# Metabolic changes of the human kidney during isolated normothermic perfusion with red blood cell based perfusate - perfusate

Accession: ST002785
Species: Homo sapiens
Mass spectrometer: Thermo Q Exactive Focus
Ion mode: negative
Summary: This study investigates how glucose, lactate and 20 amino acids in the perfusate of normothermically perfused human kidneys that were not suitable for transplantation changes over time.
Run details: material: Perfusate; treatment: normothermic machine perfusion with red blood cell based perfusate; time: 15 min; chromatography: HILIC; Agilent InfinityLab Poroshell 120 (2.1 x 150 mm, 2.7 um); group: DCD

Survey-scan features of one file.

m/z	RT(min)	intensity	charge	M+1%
194.046	7.40	5.4e5	-	-
186.103	7.49	1.6e6	-	-
225.061	7.60	3.4e5	-	-
215.033	7.64	4.6e6	1	6
221.053	7.64	1.6e6	-	-
278.981	7.64	5.2e5	-	-
223.050	7.64	4.9e5	-	-
115.007	7.64	8.3e5	-	-
242.052	7.66	3.1e6	-	-
186.103	7.66	1.6e6	-	-
248.072	7.66	1.1e6	-	-
367.105	7.66	2.9e5	-	-
185.076	7.77	2.0e6	-	-
179.056	7.78	5.8e6	1	6
161.045	7.78	7.3e5	-	-
240.080	7.78	3.1e5	1	21
143.035	7.83	4.2e5	-	-
187.042	7.83	4.6e5	-	-
222.077	7.83	3.6e5	-	-
113.024	7.85	3.8e5	-	-
101.024	7.90	4.7e5	-	-
368.124	7.91	3.1e5	-	-
245.097	7.92	1.3e6	-	-
246.121	7.92	3.8e5	-	-
239.077	7.93	3.5e6	-	-
369.121	7.93	1.2e6	1	12
375.141	7.93	3.7e5	1	9
84.009	7.98	3.2e5	-	-
167.021	8.09	5.2e6	1	5
271.103	8.10	6.1e5	-	-
237.077	8.11	7.4e5	-	-
266.088	8.11	5.0e5	-	-
217.048	8.17	1.3e7	-	-
244.067	8.17	1.1e7	1	7
163.061	8.22	5.0e5	-	-
181.072	8.22	5.0e7	1	7
219.045	8.22	4.3e6	-	-
218.052	8.22	8.5e5	-	-
363.150	8.22	4.0e5	-	-
241.093	8.23	5.3e6	1	8
328.125	8.24	3.1e5	-	-
146.046	8.25	1.3e6	-	-
310.114	8.27	4.5e6	1	11
308.098	8.28	3.9e5	1	13
128.035	8.30	1.1e7	-	-
227.077	8.30	4.6e5	-	-
370.140	8.31	1.9e6	-	-
129.039	8.31	6.2e5	1	12
371.136	8.32	7.7e6	1	13
367.136	8.38	6.8e5	-	-
280.997	8.38	4.4e5	-	-
171.066	8.40	6.8e5	1	8
326.088	8.41	5.3e5	-	-
185.057	8.42	3.4e6	1	7
164.072	8.43	1.2e6	-	-
285.045	8.48	3.9e5	-	-
103.004	8.49	5.2e5	1	3
130.087	8.64	3.9e6	1	6
136.863	8.74	3.4e5	-	-
123.022	8.77	4.6e5	1	3
132.868	8.79	1.5e6	-	-
134.865	8.82	1.4e6	-	-
203.082	8.88	6.8e5	1	10
146.046	8.90	3.1e5	-	-
128.035	8.96	2.6e6	1	5
185.057	9.29	8.3e5	1	8
116.072	9.49	9.8e5	1	6
180.066	9.49	9.7e5	-	-
124.007	9.54	2.5e6	-	-
208.985	9.57	4.0e5	1	3
187.097	9.62	3.0e5	-	-
114.056	9.68	3.8e5	1	7
146.966	9.73	1.7e6	-	-
127.001	9.74	7.4e5	-	-
172.958	9.81	4.2e5	-	-
105.019	9.81	2.9e5	-	-
146.046	9.84	2.5e6	-	-
231.023	9.84	3.3e5	1	7
105.019	9.85	3.4e5	-	-
156.991	9.90	4.8e5	-	-
105.019	9.91	3.6e5	-	-
141.017	9.92	1.3e7	-	-
142.020	9.95	6.3e5	-	-
135.030	9.95	3.1e5	-	-
105.019	10.00	3.8e5	1	4
234.976	10.01	4.2e5	-	-
235.974	10.02	3.0e5	-	-
158.939	10.08	8.7e5	-	-
105.019	10.10	3.9e5	-	-
123.022	10.14	1.1e6	-	-
179.056	10.15	1.1e6	-	-
239.077	10.17	1.1e6	-	-
242.052	10.17	3.9e5	-	-
194.906	10.28	1.2e6	-	-
135.030	10.28	3.5e5	-	-
105.019	10.28	3.2e5	-	-
135.030	10.32	3.4e5	-	-
135.030	10.41	3.5e5	-	-
88.040	10.44	1.4e6	1	3
193.035	10.46	1.3e6	1	6
159.077	10.48	5.1e5	1	6
118.051	10.50	6.3e5	-	-
130.062	10.60	3.3e5	1	4
121.029	10.70	5.2e5	-	-
187.097	10.71	4.8e5	1	8
165.019	10.73	3.2e6	-	-
247.990	10.73	3.8e5	-	-
145.014	10.76	1.3e6	1	5
195.051	10.77	2.4e6	1	7
165.040	10.77	3.4e5	-	-
103.004	10.77	3.3e5	-	-
232.046	10.79	4.0e5	-	-
145.062	10.82	4.9e6	1	5
457.029	10.84	8.7e5	1	21
715.213	10.86	1.1e6	1	29
644.189	10.86	3.8e5	1	25
439.107	10.86	3.1e5	-	-
349.004	10.86	2.9e5	-	-
85.029	10.87	5.3e5	-	-
111.009	10.87	4.5e5	-	-
104.035	10.87	4.0e5	1	4
173.009	10.88	1.3e7	1	7
357.103	10.88	4.2e7	1	14
723.198	10.88	6.2e5	-	-
129.019	10.89	4.0e6	-	-
352.996	10.92	1.3e6	1	10
356.993	10.92	4.1e5	1	13
706.111	10.94	3.3e5	-	-
94.990	10.96	7.9e5	-	-
132.030	10.98	4.0e5	1	5
348.001	10.99	1.6e7	-	-
347.003	10.99	1.2e7	-	-
348.998	10.99	4.7e6	1	11
172.998	10.99	2.3e6	-	-
351.997	10.99	2.9e5	-	-
173.995	10.99	8.8e5	-	-
173.497	10.99	4.1e5	-	-
128.035	11.00	4.4e5	-	-
146.046	11.01	5.8e6	1	5
455.071	11.01	5.2e6	1	12
156.085	11.01	6.4e5	-	-
157.091	11.02	5.6e6	-	-
389.051	11.07	3.6e6	1	10
391.008	11.09	8.8e5	1	19
96.960	11.10	3.0e6	-	-
215.067	11.11	1.1e6	1	10
116.928	11.12	6.3e5	-	-
426.997	11.12	4.0e5	1	11
174.899	11.13	1.2e6	-	-
117.019	11.13	6.6e5	-	-
166.008	11.13	3.8e5	-	-
133.051	11.13	4.6e5	-	-
87.009	11.14	1.0e6	-	-
291.083	11.15	4.0e7	1	11
172.901	11.15	1.3e6	-	-
156.023	11.15	1.2e6	2	13
464.991	11.15	4.7e5	1	12
313.052	11.15	3.7e6	1	19
174.899	11.15	1.3e6	-	-
329.531	11.15	3.4e5	-	-
116.928	11.16	6.6e5	-	-
128.951	11.20	4.4e5	-	-
329.030	11.22	3.9e7	1	11
164.011	11.22	1.8e7	2	10
333.023	11.22	7.4e5	-	-
659.066	11.22	3.2e5	-	-
351.012	11.23	5.3e5	-	-
112.986	11.23	4.5e5	-	-
616.115	11.23	4.4e5	-	-
145.050	11.24	5.3e5	-	-
128.951	11.25	4.5e5	-	-
120.038	11.28	9.3e5	-	-
128.951	11.32	3.5e5	-	-
416.096	11.33	3.1e5	2	32
387.997	11.35	3.8e5	-	-
288.072	11.36	1.9e7	1	12
347.102	11.38	1.4e6	-	-
270.062	11.38	4.2e5	-	-
565.188	11.38	3.8e5	-	-
290.077	11.38	3.1e5	-	-
504.165	11.39	6.7e5	-	-
503.161	11.41	3.6e6	-	-
346.099	11.41	1.0e7	-	-
563.182	11.41	7.0e6	1	22
177.040	11.42	3.4e5	-	-
94.980	11.43	1.5e6	-	-
289.104	11.50	4.2e6	1	10
348.095	11.50	6.9e5	-	-
389.060	11.50	3.9e5	1	12
601.138	11.50	3.5e5	-	-
166.054	11.55	2.2e6	-	-
166.984	11.55	7.4e5	-	-
455.081	11.55	5.9e5	-	-
227.005	11.55	3.8e5	-	-
194.906	11.55	6.2e5	-	-
286.078	11.56	4.0e6	-	-
366.044	11.56	1.0e6	1	11
175.061	11.56	6.6e5	1	7
387.081	11.56	3.7e5	1	12
194.946	11.57	1.2e6	-	-
176.936	11.57	3.2e5	-	-
178.972	11.57	2.9e5	-	-
196.895	11.57	1.7e6	-	-
96.969	11.58	1.1e7	-	-
180.900	11.58	5.3e5	-	-
78.959	11.59	8.7e5	-	-
272.924	11.65	8.3e5	-	-
272.933	11.65	4.4e6	-	-
235.973	11.65	3.9e5	-	-
291.895	11.67	7.5e5	-	-
256.947	11.67	3.6e5	-	-
88.988	11.68	2.5e6	-	-
465.068	11.68	4.2e5	-	-
448.897	11.68	2.1e6	-	-
462.042	11.69	3.3e6	-	-
533.067	11.69	2.1e6	-	-
78.958	11.69	1.7e6	-	-
133.014	11.69	6.7e5	-	-
624.860	11.69	2.9e5	-	-
203.415	11.70	1.1e6	-	-
463.044	11.71	5.3e5	-	-
195.935	11.71	3.2e5	-	-
192.023	11.72	1.2e6	-	-
202.916	11.72	8.6e5	-	-
291.083	11.72	4.8e5	-	-
185.941	11.72	3.6e5	-	-
111.009	11.72	3.5e5	-	-
703.348	11.72	3.0e5	-	-
702.846	11.73	6.8e6	1	7
527.888	11.73	1.7e6	-	-
290.897	11.73	1.2e6	-	-
406.840	11.73	1.0e6	-	-
614.865	11.73	9.9e5	1	18
726.792	11.73	6.4e5	-	-
350.744	11.73	5.2e5	-	-
203.914	11.73	3.8e5	-	-
450.875	11.73	3.2e5	-	-
176.960	11.73	1.1e7	-	-
878.806	11.73	1.8e6	1	12
638.005	11.73	1.2e6	1	23
351.095	11.73	5.3e5	-	-
966.786	11.73	4.5e5	-	-
175.006	11.73	4.4e5	-	-
975.297	11.73	4.3e5	-	-
534.071	11.73	3.4e5	-	-
408.835	11.74	4.2e5	-	-
156.893	11.75	3.8e5	-	-
351.091	11.75	3.5e5	-	-
175.959	11.76	1.1e7	-	-
186.104	11.76	2.9e5	-	-
256.939	11.77	1.1e6	-	-
731.391	11.77	5.2e5	-	-
583.802	11.77	5.2e5	-	-
643.410	11.77	3.6e5	-	-
158.950	11.77	1.4e6	-	-
582.803	11.77	4.1e5	-	-
174.956	11.78	9.5e8	-	-
350.920	11.78	3.1e8	1	2
526.884	11.78	4.4e7	-	-
191.019	11.78	1.6e7	-	-
407.838	11.78	1.1e6	-	-
819.371	11.78	6.1e5	-	-
358.905	11.78	5.8e5	-	-
432.903	11.78	5.0e5	-	-
292.893	11.78	4.4e5	-	-
156.946	11.78	1.5e8	-	-
528.888	11.78	1.5e6	-	-
583.974	11.78	7.9e5	1	16
464.036	11.78	6.3e5	-	-
907.350	11.78	4.9e5	-	-
759.934	11.78	3.4e5	-	-
887.319	11.79	4.6e5	-	-
366.983	11.79	3.4e5	-	-
80.975	11.79	2.3e6	-	-
460.860	11.79	3.9e5	-	-
78.956	11.79	3.4e5	-	-
78.958	11.80	1.8e6	-	-
138.935	11.80	4.2e5	-	-
78.958	11.81	2.2e6	-	-
157.949	11.81	1.5e6	-	-
548.867	11.81	7.8e5	-	-
200.953	11.81	6.9e5	-	-
799.339	11.81	4.1e5	-	-
790.827	11.81	1.7e6	-	-
444.032	11.82	1.4e6	-	-
372.879	11.82	4.4e5	-	-
350.739	11.82	4.2e5	-	-
78.959	11.83	1.6e6	-	-
234.923	11.83	1.8e6	-	-
550.829	11.83	6.3e5	-	-
284.897	11.84	4.8e5	-	-
374.866	11.84	3.8e5	-	-
252.934	11.84	8.1e5	-	-
342.938	11.87	3.3e5	-	-
392.876	11.88	2.8e6	-	-
372.902	11.88	1.7e6	-	-
274.882	11.90	2.6e6	1	12
174.894	11.90	1.6e6	-	-
120.038	11.90	8.0e5	-	-
332.910	11.90	3.6e5	-	-
175.018	11.92	1.4e6	-	-
175.021	11.94	3.6e5	-	-
174.894	11.98	1.0e6	-	-
120.038	12.00	7.3e5	-	-
78.958	12.01	1.1e6	-	-
175.020	12.02	9.8e5	-	-
78.958	12.04	9.1e5	-	-
305.875	12.04	4.2e5	-	-
78.958	12.07	8.7e5	-	-
564.840	12.11	1.3e6	1	6
120.038	12.11	8.0e5	-	-
175.019	12.11	7.1e5	-	-
239.016	12.11	5.6e5	-	-
174.893	12.12	6.5e5	-	-
87.009	12.12	5.1e5	-	-
78.959	12.13	7.8e5	-	-
115.007	12.13	2.9e5	-	-
87.009	12.14	5.1e5	-	-
78.958	12.16	6.8e5	-	-
174.895	12.18	6.2e5	-	-
390.873	12.19	3.4e5	-	-
388.876	12.20	5.8e6	-	-
175.020	12.20	5.0e5	-	-
602.796	12.20	3.3e5	-	-
175.018	12.23	5.5e5	-	-
78.958	12.24	6.0e5	-	-
175.020	12.25	4.8e5	-	-
156.991	12.26	2.9e7	1	4
212.912	12.26	1.7e7	-	-
272.933	12.26	3.2e6	1	4
310.889	12.26	2.4e6	1	3
214.911	12.26	1.3e6	-	-
426.832	12.26	1.2e6	-	-
308.900	12.26	8.9e5	-	-
444.076	12.26	4.0e5	-	-
499.998	12.26	3.1e5	1	18
137.996	12.28	7.8e5	-	-
158.970	12.28	7.1e5	-	-
254.968	12.28	3.3e5	-	-
174.895	12.28	5.1e5	-	-
142.975	12.30	3.7e5	-	-
80.975	12.30	5.6e5	-	-
114.980	12.31	3.0e5	-	-
175.021	12.35	3.4e5	-	-
78.958	12.36	5.3e5	-	-
80.975	12.36	4.5e5	-	-
448.814	12.36	2.9e5	-	-
191.020	12.37	1.2e7	1	7
291.083	12.37	1.1e6	1	12
410.858	12.38	1.3e6	-	-
294.915	12.39	4.0e6	1	4
165.019	12.39	1.9e6	1	8
548.867	12.39	4.1e5	-	-
147.030	12.39	3.4e5	-	-
239.016	12.39	5.2e5	-	-
140.971	12.40	3.7e5	-	-
175.060	12.40	8.4e5	1	8
195.051	12.40	3.5e5	-	-
432.840	12.41	7.7e5	-	-
316.897	12.41	5.7e5	-	-
196.983	12.41	5.7e5	-	-
372.902	12.42	5.4e6	1	3
238.994	12.42	1.1e6	-	-
376.918	12.42	6.7e5	-	-
262.955	12.42	5.1e5	-	-
484.025	12.42	4.2e5	-	-
175.020	12.44	3.1e5	-	-
278.986	12.45	5.4e5	-	-
257.963	12.45	3.2e5	-	-
398.901	12.45	3.0e5	-	-
458.922	12.45	2.9e5	-	-
292.926	12.45	6.7e5	-	-
197.942	12.46	5.4e5	-	-
78.959	12.46	4.6e5	-	-
140.970	12.47	3.9e5	-	-
320.997	12.48	8.2e5	-	-
394.884	12.49	3.7e6	-	-
178.972	12.49	3.4e5	-	-
196.938	12.50	4.8e7	-	-
256.960	12.50	9.5e6	-	-
416.866	12.50	2.7e6	-	-
236.931	12.50	7.1e5	-	-
360.989	12.50	3.1e5	-	-
78.958	12.50	4.7e5	-	-
198.943	12.51	6.0e5	-	-
382.926	12.55	1.8e6	1	6
498.869	12.55	1.0e6	-	-
340.916	12.55	6.0e5	-	-
141.017	12.55	3.2e8	1	4
223.020	12.55	3.3e7	1	6
278.941	12.55	2.4e7	1	3
305.023	12.55	1.3e7	1	8
360.944	12.55	6.2e6	1	5
300.923	12.55	3.6e6	-	-
127.001	12.55	3.3e6	-	-
387.026	12.55	3.2e6	1	11
442.948	12.55	2.2e6	1	9
428.103	12.55	1.3e6	-	-
158.939	12.55	5.3e5	-	-
546.932	12.55	4.9e5	1	16
